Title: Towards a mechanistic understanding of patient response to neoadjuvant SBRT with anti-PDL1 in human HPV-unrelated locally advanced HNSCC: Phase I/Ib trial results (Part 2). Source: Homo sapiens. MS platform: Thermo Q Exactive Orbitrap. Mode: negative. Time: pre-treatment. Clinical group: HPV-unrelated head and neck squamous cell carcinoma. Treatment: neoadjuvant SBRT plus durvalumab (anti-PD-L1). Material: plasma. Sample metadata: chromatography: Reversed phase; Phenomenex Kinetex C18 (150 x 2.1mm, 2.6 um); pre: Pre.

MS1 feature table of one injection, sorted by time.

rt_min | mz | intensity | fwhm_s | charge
0.40 | 152.886 | 4.6e3 | 4 | -
0.41 | 131.035 | 1.1e4 | 4 | -
0.41 | 241.217 | 4.7e3 | 7 | -
0.41 | 160.938 | 4.5e4 | 27 | -
0.41 | 177.967 | 2.3e4 | 22 | -
0.41 | 288.936 | 6.2e3 | 11 | -
0.41 | 155.960 | 6.0e3 | 8 | -
0.41 | 180.939 | 5.8e3 | 6 | -
0.41 | 139.907 | 5.7e3 | 13 | -
0.41 | 119.961 | 5.4e3 | 8 | -
0.41 | 207.967 | 5.3e3 | 14 | -
0.41 | 113.925 | 4.9e3 | 8 | -
0.41 | 119.946 | 4.6e3 | 5 | -
0.41 | 130.058 | 4.6e3 | 10 | -
0.42 | 149.936 | 7.3e4 | 24 | -
0.42 | 146.922 | 6.5e4 | 25 | -
0.42 | 90.932 | 5.9e4 | 24 | -
0.42 | 193.926 | 5.0e4 | 25 | -
0.42 | 91.930 | 2.8e4 | 23 | -
0.42 | 207.941 | 2.8e4 | 22 | -
0.42 | 194.923 | 2.2e4 | 24 | -
0.42 | 163.839 | 1.7e4 | 21 | -
0.42 | 235.973 | 1.6e4 | 23 | -
0.42 | 99.007 | 1.4e4 | 7 | -
0.42 | 107.925 | 8.7e3 | 24 | -
0.42 | 108.923 | 8.1e3 | 24 | -
0.42 | 151.061 | 7.0e3 | 7 | -
0.42 | 322.887 | 6.6e3 | 15 | -
0.42 | 165.931 | 6.4e3 | 4 | -
0.42 | 221.121 | 6.2e3 | 8 | -
0.42 | 191.946 | 6.2e3 | 22 | -
0.42 | 76.011 | 5.6e3 | 11 | -
0.42 | 153.913 | 5.5e3 | 7 | -
0.42 | 274.932 | 5.3e3 | 4 | -
0.42 | 127.872 | 4.6e3 | 6 | -
0.42 | 126.934 | 4.2e3 | 3 | -
0.43 | 138.889 | 7.0e3 | 25 | -
0.43 | 94.924 | 6.6e3 | 10 | -
0.45 | 148.014 | 5.3e3 | 7 | -
0.45 | 151.025 | 5.0e3 | 5 | -
0.47 | 176.970 | 4.6e3 | 12 | -
0.48 | 167.833 | 5.7e3 | 13 | -
0.48 | 213.185 | 4.7e3 | 7 | -
0.49 | 260.916 | 5.6e3 | 18 | -
0.49 | 111.044 | 5.2e3 | 5 | -
0.49 | 96.027 | 4.3e3 | 7 | -
0.50 | 162.933 | 2.0e4 | 29 | -
0.50 | 89.924 | 1.2e4 | 25 | -
0.50 | 131.035 | 1.2e4 | 6 | -
0.50 | 222.955 | 8.8e3 | 26 | -
0.50 | 196.905 | 7.1e3 | 27 | -
0.50 | 144.040 | 5.3e3 | 4 | -
0.50 | 222.884 | 5.3e3 | 5 | -
0.50 | 79.016 | 5.0e3 | 6 | -
0.50 | 206.871 | 5.0e3 | 3 | -
0.50 | 163.025 | 4.1e3 | 5 | -
0.51 | 148.918 | 2.6e4 | 26 | -
0.51 | 220.960 | 2.1e4 | 26 | -
0.51 | 118.926 | 2.1e4 | 7 | -
0.51 | 92.928 | 2.0e4 | 8 | -
0.51 | 221.957 | 1.9e4 | 21 | -
0.51 | 243.909 | 1.8e4 | 21 | -
0.51 | 147.920 | 1.6e4 | 15 | -
0.51 | 236.971 | 8.7e3 | 25 | -
0.51 | 102.932 | 8.1e3 | 5 | -
0.51 | 148.938 | 8.1e3 | 21 | -
0.51 | 325.818 | 7.0e3 | 18 | -
0.51 | 123.038 | 5.6e3 | 3 | -
0.51 | 112.026 | 5.6e3 | 4 | -
0.51 | 167.056 | 5.2e3 | 4 | -
0.51 | 231.123 | 5.1e3 | 8 | -
0.51 | 162.954 | 5.0e3 | 6 | -
0.51 | 210.925 | 5.0e3 | 3 | -
0.51 | 124.893 | 4.8e3 | 4 | -
0.51 | 126.038 | 4.2e3 | 6 | -
0.51 | 83.995 | 4.1e3 | 4 | -
0.52 | 192.928 | 4.9e4 | 25 | -
0.52 | 165.836 | 1.6e4 | 21 | -
0.52 | 136.893 | 1.1e4 | 25 | -
0.52 | 116.078 | 5.5e3 | 5 | -
0.52 | 180.972 | 3.8e3 | 5 | -
0.54 | 280.028 | 2.5e4 | 2 | -
0.55 | 345.996 | 1.6e5 | 2 | 2
0.55 | 296.040 | 4.7e4 | 1 | -
0.55 | 281.035 | 2.3e4 | 2 | -
0.55 | 171.498 | 1.6e5 | 2 | -
0.55 | 174.994 | 1.4e5 | 3 | -
0.55 | 932.184 | 1.3e5 | 2 | 1
0.55 | 503.035 | 1.3e5 | 5 | -
0.55 | 931.184 | 1.2e5 | 3 | -
0.55 | 260.011 | 1.2e5 | 4 | -
0.55 | 100.039 | 9.5e4 | 1 | -
0.55 | 674.032 | 9.2e4 | 2 | 1
0.55 | 304.000 | 8.3e4 | 2 | -
0.55 | 318.035 | 4.6e4 | 2 | -
0.55 | 257.008 | 3.5e4 | 1 | -
0.55 | 118.926 | 2.1e4 | 2 | -
0.56 | 969.130 | 1.6e5 | 3 | -
0.57 | 175.993 | 1.7e5 | 4 | -
0.57 | 176.001 | 1.4e5 | 4 | -
